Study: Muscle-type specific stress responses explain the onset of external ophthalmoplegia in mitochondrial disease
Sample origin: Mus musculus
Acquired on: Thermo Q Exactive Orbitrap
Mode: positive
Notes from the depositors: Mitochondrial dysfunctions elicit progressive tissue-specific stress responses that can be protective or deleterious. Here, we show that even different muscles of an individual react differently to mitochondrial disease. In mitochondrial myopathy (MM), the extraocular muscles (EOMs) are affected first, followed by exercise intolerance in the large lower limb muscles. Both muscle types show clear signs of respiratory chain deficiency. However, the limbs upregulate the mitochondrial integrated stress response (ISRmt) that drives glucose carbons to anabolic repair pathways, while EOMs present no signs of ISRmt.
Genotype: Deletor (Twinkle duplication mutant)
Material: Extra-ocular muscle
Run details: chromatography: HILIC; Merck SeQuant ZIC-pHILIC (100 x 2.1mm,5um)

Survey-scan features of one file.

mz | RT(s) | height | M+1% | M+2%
100.076 | 186 | 2.5e6 | - | -
133.076 | 186 | 2.2e6 | 13 | -
83.060 | 191 | 5.9e6 | - | -
212.095 | 195 | 7.6e6 | 8 | 5
220.118 | 197 | 2.5e6 | 9 | 10
104.071 | 201 | 4.2e6 | - | -
123.055 | 204 | 3.2e7 | - | -
123.055 | 211 | 6.3e7 | - | -
218.211 | 212 | 5.5e7 | 13 | 1
222.053 | 212 | 8.5e6 | - | -
83.060 | 221 | 4.4e6 | - | -
124.059 | 222 | 5.0e6 | - | -
69.045 | 225 | 3.8e6 | - | -
69.045 | 228 | 6.8e6 | - | -
124.059 | 229 | 5.1e6 | - | -
69.045 | 234 | 1.4e7 | - | -
142.123 | 238 | 2.2e6 | - | -
69.045 | 239 | 2.1e7 | - | -
69.045 | 242 | 2.0e7 | - | -
272.186 | 243 | 9.2e6 | 15 | 2
246.206 | 246 | 4.0e7 | 14 | 1
232.191 | 246 | 2.2e6 | - | -
213.033 | 247 | 3.8e6 | - | -
266.151 | 248 | 4.2e7 | 10 | -
176.038 | 248 | 7.3e6 | - | -
170.118 | 248 | 5.7e6 | - | -
188.128 | 248 | 5.6e6 | - | -
102.091 | 248 | 5.4e6 | - | -
310.177 | 248 | 3.4e6 | - | -
190.107 | 248 | 3.2e6 | - | -
202.180 | 249 | 1.8e9 | 12 | -
123.055 | 249 | 1.9e8 | 7 | -
467.324 | 249 | 2.6e7 | 23 | 4
203.178 | 249 | 5.4e6 | - | -
270.155 | 249 | 3.7e6 | - | -
85.065 | 249 | 3.5e6 | - | -
62.060 | 249 | 2.7e6 | - | -
186.149 | 249 | 2.2e6 | - | -
69.045 | 250 | 6.0e7 | - | -
148.097 | 250 | 8.1e6 | 7 | -
130.086 | 251 | 8.0e6 | 6 | -
209.102 | 251 | 4.8e6 | - | -
69.045 | 253 | 2.6e8 | 0 | -
148.097 | 253 | 1.1e7 | 6 | -
83.060 | 253 | 4.2e6 | - | -
69.045 | 255 | 3.2e8 | 0 | -
70.048 | 255 | 1.1e7 | - | -
70.042 | 255 | 2.6e6 | - | -
69.045 | 257 | 3.1e8 | 0 | -
104.071 | 257 | 2.5e6 | - | -
83.060 | 258 | 4.0e6 | - | -
250.093 | 258 | 3.6e6 | 13 | -
123.055 | 260 | 6.4e7 | - | -
246.170 | 260 | 9.0e6 | 13 | -
74.096 | 263 | 5.4e6 | - | -
134.081 | 265 | 9.9e6 | 5 | -
104.071 | 269 | 3.1e6 | - | -
83.060 | 271 | 3.9e6 | - | -
74.096 | 272 | 5.2e6 | - | -
74.097 | 275 | 4.4e6 | - | -
150.112 | 283 | 3.3e6 | - | -
242.100 | 284 | 2.3e6 | 13 | -
220.118 | 285 | 6.8e7 | 10 | 1
138.128 | 285 | 4.5e6 | - | -
251.160 | 287 | 9.7e6 | - | -
202.107 | 287 | 3.8e6 | 12 | -
150.112 | 290 | 5.8e6 | - | -
69.045 | 291 | 4.2e6 | - | -
232.154 | 295 | 2.9e7 | 11 | 1
304.300 | 295 | 1.9e7 | 22 | -
150.113 | 295 | 7.0e6 | 6 | -
69.045 | 295 | 2.6e6 | - | -
104.071 | 295 | 2.5e6 | - | -
144.138 | 301 | 2.8e6 | - | -
138.128 | 303 | 1.1e7 | - | -
144.138 | 309 | 5.0e6 | - | -
165.076 | 317 | 3.8e6 | - | -
144.138 | 318 | 6.8e6 | 10 | -
182.102 | 318 | 5.2e6 | - | -
268.104 | 319 | 3.0e8 | 11 | 1
479.192 | 319 | 2.8e6 | 18 | -
269.101 | 320 | 3.9e6 | - | -
258.170 | 329 | 7.7e6 | 14 | -
144.138 | 329 | 3.2e6 | - | -
317.099 | 329 | 2.4e6 | 12 | -
74.096 | 333 | 4.9e6 | - | -
83.060 | 334 | 3.4e6 | - | -
114.066 | 334 | 2.3e6 | - | -
136.062 | 339 | 4.7e7 | 5 | -
114.066 | 343 | 2.2e7 | - | -
230.248 | 346 | 7.8e6 | - | -
104.071 | 348 | 2.3e6 | - | -
82.053 | 348 | 2.1e6 | - | -
114.066 | 353 | 1.7e8 | 0 | -
74.096 | 353 | 6.5e6 | - | -
83.060 | 353 | 4.0e6 | - | -
227.125 | 354 | 2.1e7 | - | -
115.070 | 354 | 6.2e6 | 10 | 2
115.069 | 357 | 7.4e6 | 2 | 1
218.139 | 358 | 3.1e7 | 11 | 1
158.118 | 368 | 6.1e6 | 11 | -
229.155 | 369 | 7.3e7 | 12 | -
104.071 | 369 | 2.8e6 | - | -
166.086 | 374 | 1.4e8 | 9 | -
120.081 | 374 | 1.8e7 | 9 | -
154.107 | 381 | 4.7e6 | - | -
446.219 | 381 | 3.4e6 | - | -
137.081 | 383 | 3.0e7 | 5 | 1
119.070 | 385 | 5.4e6 | 6 | 2
138.049 | 392 | 3.7e6 | - | -
104.071 | 393 | 4.3e6 | - | -
104.071 | 398 | 4.1e6 | - | -
74.096 | 399 | 5.8e6 | - | -
137.046 | 402 | 2.9e8 | 6 | -
138.043 | 402 | 4.4e6 | 6 | -
83.060 | 402 | 4.1e6 | - | -
202.180 | 404 | 8.9e6 | 11 | -
273.084 | 404 | 8.8e6 | 10 | -
114.066 | 404 | 7.0e6 | - | -
123.055 | 404 | 4.8e6 | - | -
268.104 | 404 | 3.3e6 | 11 | -
159.028 | 404 | 3.2e6 | 5 | -
137.041 | 404 | 2.3e6 | - | -
61.040 | 406 | 1.8e7 | - | -
130.050 | 407 | 2.8e6 | 7 | -
82.053 | 407 | 2.1e6 | - | -
61.040 | 409 | 4.9e7 | - | -
61.040 | 410 | 6.1e7 | - | -
202.217 | 410 | 6.3e6 | 14 | -
61.040 | 414 | 8.8e7 | - | -
61.040 | 415 | 9.2e7 | 0 | -
102.066 | 415 | 3.4e6 | - | -
61.040 | 416 | 9.5e7 | 0 | -
76.076 | 416 | 7.4e6 | - | -
61.040 | 419 | 1.3e8 | 0 | -
144.102 | 419 | 1.8e7 | 8 | 1
121.072 | 419 | 1.5e7 | - | -
102.066 | 419 | 4.0e6 | 4 | -
359.103 | 421 | 2.2e6 | - | -
76.076 | 422 | 1.2e7 | 3 | -
83.060 | 422 | 3.4e6 | - | -
61.040 | 423 | 1.0e8 | - | -
76.076 | 426 | 1.2e7 | 3 | -
262.165 | 427 | 6.6e6 | 14 | -
133.105 | 435 | 5.8e6 | 3 | -
268.140 | 435 | 3.5e6 | 13 | -
132.102 | 436 | 8.6e7 | 0 | -
86.096 | 436 | 1.0e7 | 4 | -
241.155 | 437 | 2.5e6 | - | -
202.180 | 442 | 8.6e6 | - | -
127.073 | 443 | 3.2e6 | - | -
127.073 | 449 | 8.4e6 | - | -
204.123 | 451 | 1.2e9 | 10 | 1
74.096 | 451 | 7.2e6 | - | -
85.028 | 451 | 5.0e6 | 8 | -
104.071 | 451 | 4.7e6 | - | -
204.133 | 453 | 8.9e6 | - | -
118.086 | 455 | 1.8e8 | - | -
137.046 | 455 | 4.2e7 | - | -
127.073 | 455 | 1.5e7 | 4 | -
204.110 | 455 | 3.8e6 | - | -
205.121 | 455 | 3.6e6 | - | -
83.060 | 456 | 5.1e6 | 8 | -
204.115 | 457 | 8.4e6 | 19 | -
58.065 | 457 | 4.3e6 | - | -
59.073 | 457 | 2.3e6 | - | -
204.115 | 459 | 6.1e6 | - | -
118.086 | 460 | 3.4e8 | - | -
58.065 | 463 | 4.0e6 | - | -
118.082 | 463 | 3.0e6 | - | -
132.102 | 464 | 4.4e7 | - | -
400.182 | 464 | 4.2e6 | - | -
118.086 | 465 | 4.6e8 | 5 | 1
235.165 | 465 | 4.1e6 | - | -
59.073 | 465 | 2.6e6 | - | -
83.060 | 466 | 3.0e6 | - | -
139.050 | 469 | 7.3e6 | - | -
58.065 | 469 | 3.6e6 | - | -
138.043 | 471 | 3.0e6 | - | -
137.046 | 472 | 2.1e8 | 6 | 10
269.088 | 472 | 1.1e8 | 10 | 1
537.169 | 472 | 1.8e7 | 25 | 6
157.061 | 472 | 2.5e6 | - | -
83.060 | 473 | 2.9e6 | - | -
418.139 | 475 | 3.1e6 | 19 | -
157.061 | 477 | 3.5e6 | 8 | -
150.058 | 478 | 4.3e7 | 5 | 4
164.092 | 478 | 3.0e7 | 7 | -
133.032 | 478 | 1.3e7 | 7 | 6
202.180 | 478 | 4.7e6 | - | -
61.040 | 478 | 2.8e6 | - | -
59.061 | 478 | 2.5e6 | - | -
119.090 | 479 | 1.1e7 | - | -
139.050 | 482 | 3.6e7 | 7 | 1
222.125 | 482 | 4.1e6 | - | -
83.060 | 484 | 2.8e6 | 7 | -
248.149 | 485 | 5.0e7 | 12 | 1
74.096 | 485 | 5.2e6 | - | -
104.071 | 485 | 4.9e6 | - | -
201.052 | 486 | 1.3e7 | - | -
104.071 | 491 | 4.6e6 | - | -
59.061 | 492 | 5.0e6 | - | -
138.055 | 493 | 1.2e7 | - | -
59.061 | 494 | 4.6e6 | - | -
174.185 | 499 | 1.4e7 | 10 | -
473.178 | 499 | 3.3e6 | 26 | 5
205.097 | 500 | 1.8e7 | 12 | 1
138.055 | 502 | 5.1e7 | 7 | -
188.071 | 502 | 1.3e7 | 12 | -
104.071 | 502 | 5.6e6 | - | -
104.071 | 508 | 9.5e6 | - | -
59.061 | 509 | 1.1e7 | - | -
74.096 | 509 | 7.4e6 | - | -
83.060 | 509 | 4.1e6 | - | -
104.071 | 520 | 1.1e7 | - | -
244.093 | 521 | 1.0e7 | 10 | -
487.178 | 521 | 4.4e6 | 22 | 4
59.061 | 523 | 1.1e7 | - | -
104.071 | 525 | 1.5e7 | 4 | -
118.086 | 527 | 4.9e7 | - | -
59.061 | 527 | 1.3e7 | - | -
72.081 | 527 | 6.8e6 | - | -
74.096 | 528 | 4.8e6 | - | -
59.061 | 529 | 1.4e7 | - | -
119.090 | 532 | 4.7e6 | 4 | -
72.081 | 533 | 1.7e7 | 4 | -
212.095 | 534 | 3.2e7 | 7 | -
118.086 | 535 | 9.9e7 | 6 | -
58.065 | 536 | 4.5e6 | - | -
194.085 | 536 | 2.9e6 | - | -
198.124 | 536 | 2.6e6 | 10 | -
59.061 | 539 | 1.8e7 | - | -
72.081 | 539 | 1.2e7 | - | -
130.086 | 540 | 8.5e6 | 7 | -
59.061 | 542 | 2.0e7 | - | -
119.090 | 542 | 2.6e6 | - | -
58.065 | 543 | 1.1e7 | 4 | -
116.107 | 546 | 1.3e8 | 7 | -
58.065 | 548 | 1.2e7 | 4 | -
72.081 | 548 | 3.3e6 | - | -
99.080 | 548 | 3.1e6 | 8 | -
134.118 | 548 | 2.6e6 | 7 | -
59.061 | 549 | 2.3e7 | - | -
170.092 | 549 | 9.5e6 | 8 | 2
59.061 | 551 | 2.3e7 | - | -
70.065 | 553 | 8.9e6 | - | -
83.060 | 555 | 3.2e6 | - | -
70.065 | 557 | 1.6e7 | 5 | -
83.060 | 557 | 2.9e6 | - | -
116.071 | 558 | 2.6e8 | 6 | -
58.065 | 558 | 7.1e6 | - | -
70.065 | 560 | 1.7e7 | 5 | -
160.097 | 560 | 1.3e7 | - | -
171.113 | 560 | 6.2e6 | - | -
224.128 | 560 | 5.6e6 | 15 | -
189.123 | 560 | 4.2e6 | - | -
198.089 | 560 | 4.0e6 | 5 | -
231.134 | 560 | 3.8e6 | 9 | -
162.112 | 560 | 3.1e6 | - | -
327.158 | 560 | 2.3e6 | 13 | -
140.143 | 560 | 2.3e6 | 11 | -
59.061 | 561 | 2.6e7 | - | -
59.061 | 563 | 2.8e7 | - | -
160.097 | 563 | 3.9e6 | - | -
83.060 | 563 | 2.9e6 | - | -
117.110 | 564 | 3.1e6 | - | -
117.074 | 568 | 4.9e6 | - | -
104.071 | 568 | 4.0e6 | - | -
146.081 | 568 | 2.8e6 | 7 | -
143.082 | 568 | 2.5e6 | - | -
162.112 | 569 | 1.3e8 | - | -
229.155 | 569 | 4.3e7 | 12 | 1
284.099 | 569 | 4.9e6 | 12 | -
152.057 | 569 | 3.2e6 | - | -
182.081 | 570 | 3.9e7 | 9 | 1
165.055 | 570 | 4.3e6 | - | -
136.076 | 570 | 4.2e6 | - | -
117.074 | 571 | 3.6e6 | - | -
59.061 | 572 | 3.5e7 | 3 | -
166.053 | 574 | 1.2e7 | 4 | 5
143.082 | 575 | 4.3e6 | - | -
58.065 | 576 | 7.0e6 | - | -
169.035 | 576 | 3.1e6 | - | -
247.058 | 577 | 4.5e6 | - | -
162.107 | 578 | 1.4e7 | - | -
162.103 | 579 | 7.0e6 | - | -
162.168 | 579 | 3.6e6 | - | -
162.059 | 579 | 2.6e6 | - | -
162.097 | 579 | 2.4e6 | - | -
162.118 | 581 | 1.8e7 | 7 | 74
146.118 | 581 | 1.7e7 | - | -
162.104 | 581 | 7.7e6 | - | -
163.110 | 582 | 9.7e6 | - | -
60.081 | 582 | 2.3e6 | - | -
162.112 | 583 | 2.4e9 | 8 | 1
160.133 | 584 | 2.0e8 | 7 | 2
262.128 | 584 | 2.6e7 | 12 | -
58.065 | 584 | 9.5e6 | - | -
59.073 | 584 | 3.2e6 | - | -
146.117 | 585 | 3.3e7 | 8 | -
162.090 | 586 | 2.5e6 | - | -
146.118 | 588 | 3.3e7 | 8 | -
59.061 | 588 | 2.2e7 | - | -
116.071 | 588 | 6.2e6 | - | -
83.060 | 589 | 3.6e6 | - | -
175.108 | 590 | 1.7e7 | 8 | -
59.061 | 592 | 2.0e7 | - | -
248.113 | 593 | 1.1e7 | 12 | -
357.213 | 593 | 5.9e6 | 19 | -
385.129 | 593 | 5.2e6 | 15 | 5
202.180 | 593 | 3.2e6 | - | -
104.071 | 595 | 9.5e6 | 10 | -
574.094 | 596 | 4.8e6 | - | -
59.061 | 597 | 2.8e7 | - | -
74.096 | 597 | 1.0e7 | 4 | -
114.066 | 597 | 2.3e6 | - | -
137.046 | 598 | 2.5e6 | - | -
59.061 | 599 | 2.2e7 | - | -
83.060 | 599 | 2.6e6 | - | -
172.170 | 600 | 3.3e6 | 11 | -
220.191 | 600 | 2.8e6 | 12 | -
59.061 | 605 | 1.6e7 | 3 | -
104.071 | 609 | 8.5e6 | - | -
90.091 | 610 | 5.3e6 | - | -
83.060 | 610 | 3.8e6 | - | -
120.066 | 613 | 1.3e7 | - | -
285.119 | 613 | 3.1e6 | 14 | -
241.129 | 614 | 1.8e8 | 11 | 1
212.102 | 614 | 4.2e6 | 10 | -
170.092 | 614 | 3.0e6 | 9 | -
242.127 | 614 | 2.6e6 | - | -
74.060 | 619 | 4.7e6 | 5 | -
130.159 | 619 | 3.2e6 | - | -
83.060 | 621 | 3.0e6 | - | -
90.055 | 621 | 2.3e6 | - | -
120.066 | 623 | 6.8e7 | 6 | 1
104.071 | 623 | 7.2e6 | - | -
74.060 | 623 | 7.0e6 | 4 | -
102.055 | 623 | 6.0e6 | 5 | -
126.022 | 624 | 5.0e7 | - | -
212.095 | 624 | 4.0e7 | 8 | 5
276.192 | 624 | 1.3e7 | 12 | 1
194.085 | 624 | 2.4e6 | 10 | -
245.080 | 627 | 3.8e6 | 6 | 6
108.011 | 628 | 2.5e6 | - | -
83.060 | 630 | 3.5e6 | - | -
162.112 | 631 | 2.1e7 | - | -
148.004 | 631 | 2.2e6 | - | -
348.070 | 635 | 4.8e7 | 11 | 2
143.048 | 635 | 2.4e7 | - | -
108.011 | 635 | 4.3e6 | - | -
59.061 | 635 | 4.0e6 | - | -
258.123 | 636 | 5.7e6 | - | -
136.062 | 636 | 2.4e6 | - | -
126.028 | 636 | 2.2e6 | - | -
126.027 | 638 | 4.5e6 | - | -
126.018 | 638 | 3.8e6 | - | -
258.110 | 639 | 8.5e8 | 8 | 1
376.051 | 639 | 3.6e7 | 8 | 14
518.092 | 639 | 1.3e7 | 12 | 18
393.077 | 639 | 9.1e6 | - | -
643.107 | 639 | 3.8e6 | 25 | 21
184.073 | 639 | 3.7e6 | - | -
259.107 | 639 | 2.8e6 | - | -
126.022 | 640 | 5.2e8 | 2 | 5
251.036 | 640 | 1.2e8 | 4 | 9
501.066 | 640 | 2.1e7 | 11 | 16
167.048 | 640 | 1.5e7 | 5 | 7
626.080 | 640 | 1.4e7 | 16 | 22
108.011 | 640 | 5.3e6 | - | -
143.048 | 641 | 2.6e7 | 3 | 5
59.061 | 641 | 3.0e6 | - | -
664.115 | 642 | 2.4e6 | 26 | -
133.074 | 643 | 2.1e7 | - | -
132.070 | 643 | 1.2e7 | - | -
261.144 | 643 | 8.6e6 | 14 | -
126.026 | 643 | 3.5e6 | - | -
132.081 | 645 | 1.6e7 | - | -
389.179 | 645 | 4.9e6 | - | -
127.021 | 645 | 4.2e6 | - | -
133.080 | 646 | 1.7e8 | - | -
90.055 | 646 | 5.0e7 | - | -
132.116 | 646 | 4.5e6 | - | -
332.562 | 646 | 2.3e6 | - | -
132.071 | 647 | 1.9e7 | - | -
465.099 | 647 | 3.4e6 | - | -
132.093 | 648 | 4.1e6 | - | -
132.066 | 648 | 3.9e6 | - | -
632.134 | 648 | 2.9e6 | - | -
507.120 | 649 | 9.3e6 | 15 | -
215.069 | 649 | 8.3e6 | - | -
132.061 | 649 | 5.9e6 | - | -
257.091 | 649 | 5.6e6 | - | -
132.045 | 649 | 2.2e6 | - | -
308.091 | 650 | 2.7e7 | 11 | 6
513.175 | 650 | 6.6e6 | - | -
57.045 | 650 | 2.4e6 | - | -
90.055 | 652 | 6.8e7 | 3 | -
132.072 | 652 | 4.4e7 | - | -
132.085 | 653 | 1.1e7 | - | -
